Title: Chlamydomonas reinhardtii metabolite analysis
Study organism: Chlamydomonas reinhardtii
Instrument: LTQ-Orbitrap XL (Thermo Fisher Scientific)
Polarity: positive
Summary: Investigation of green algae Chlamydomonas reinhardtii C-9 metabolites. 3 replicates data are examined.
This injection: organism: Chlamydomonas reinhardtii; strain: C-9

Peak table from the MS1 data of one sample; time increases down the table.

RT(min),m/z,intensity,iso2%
26.68,270.120,1.0e5,-
26.68,1361.762,7.3e4,-
26.68,1153.389,3.7e4,-
26.68,621.247,2.9e4,-
26.74,1619.823,1.2e5,34
26.74,1238.814,5.1e4,-
26.74,461.718,4.3e4,-
26.74,506.751,3.7e4,-
26.74,183.988,3.4e4,-
26.74,837.876,3.2e4,-
26.74,888.368,3.0e4,-
26.74,921.116,2.9e4,-
26.79,189.032,6.6e4,-
26.79,290.146,5.5e4,-
26.79,164.566,2.9e4,-
26.79,257.019,2.9e4,-
26.84,391.284,1.4e5,-
26.84,865.475,5.2e4,-
26.90,1237.812,6.8e4,-
26.90,235.175,5.8e4,-
26.90,865.726,4.3e4,-
26.95,1071.301,4.2e4,-
26.95,481.918,3.0e4,-
27.00,243.109,8.1e4,-
27.00,540.221,6.7e4,-
27.00,156.077,6.6e4,-
27.00,235.186,6.1e4,-
27.00,1089.312,4.1e4,-
27.00,1547.513,3.8e4,-
27.06,157.577,1.5e5,-
27.06,1238.213,1.2e5,-
27.06,1238.413,7.5e4,-
27.06,507.155,7.3e4,-
27.06,1238.614,6.8e4,-
27.06,1307.083,5.9e4,-
27.06,597.735,5.1e4,-
27.06,1044.246,4.9e4,-
27.06,378.044,4.7e4,-
27.06,430.247,4.2e4,-
27.06,1547.764,3.7e4,-
27.06,839.427,3.4e4,-
27.06,811.272,3.1e4,-
27.06,1309.613,2.9e4,-
27.11,1305.579,1.3e5,-
27.11,515.144,1.1e5,-
27.11,973.324,9.3e4,-
27.11,1035.385,8.1e4,-
27.17,1079.435,1.4e5,-
27.17,1081.305,6.4e4,-
27.22,1032.362,1.6e5,14
27.22,1054.343,7.7e4,-
27.22,1205.431,5.6e4,-
27.22,167.092,5.4e4,-
27.22,1149.292,3.1e4,-
27.22,183.988,3.0e4,-
27.22,158.087,2.9e4,-
27.32,167.098,7.9e4,-
27.32,286.151,7.0e4,-
27.32,432.540,4.8e4,-
27.32,810.873,3.9e4,-
27.32,499.069,3.8e4,-
27.37,299.094,1.0e5,-
27.37,200.071,9.6e4,-
27.37,200.081,9.2e4,-
27.37,615.404,7.4e4,-
27.37,298.089,6.2e4,-
27.37,489.114,5.4e4,-
27.37,298.105,5.3e4,-
27.37,535.270,4.7e4,-
27.37,200.067,3.2e4,-
27.37,543.644,3.0e4,-
27.37,797.282,2.9e4,-
27.42,200.575,1.7e5,-
27.42,421.126,1.2e5,13
27.42,200.079,6.0e4,-
27.42,1084.441,4.8e4,-
27.42,759.737,4.3e4,-
27.42,829.281,4.1e4,-
27.42,1239.014,3.1e4,-
27.42,196.100,3.1e4,-
27.42,200.070,2.9e4,-
27.46,320.079,1.1e5,-
27.46,220.589,9.3e4,-
27.46,247.045,3.8e4,-
27.51,529.114,9.8e4,-
27.51,874.444,5.2e4,-
27.51,281.029,5.2e4,-
27.51,298.091,4.1e4,-
27.56,746.050,7.3e4,-
27.56,803.186,4.3e4,-
27.56,254.076,4.0e4,-
27.56,551.096,3.9e4,-
27.61,225.559,5.8e4,-
27.61,171.082,4.2e4,-
27.66,153.095,1.6e5,-
27.66,560.040,1.5e5,-
27.66,559.789,1.4e5,-
27.66,761.300,1.3e5,-
27.66,175.119,6.9e4,-
27.66,1521.594,4.5e4,-
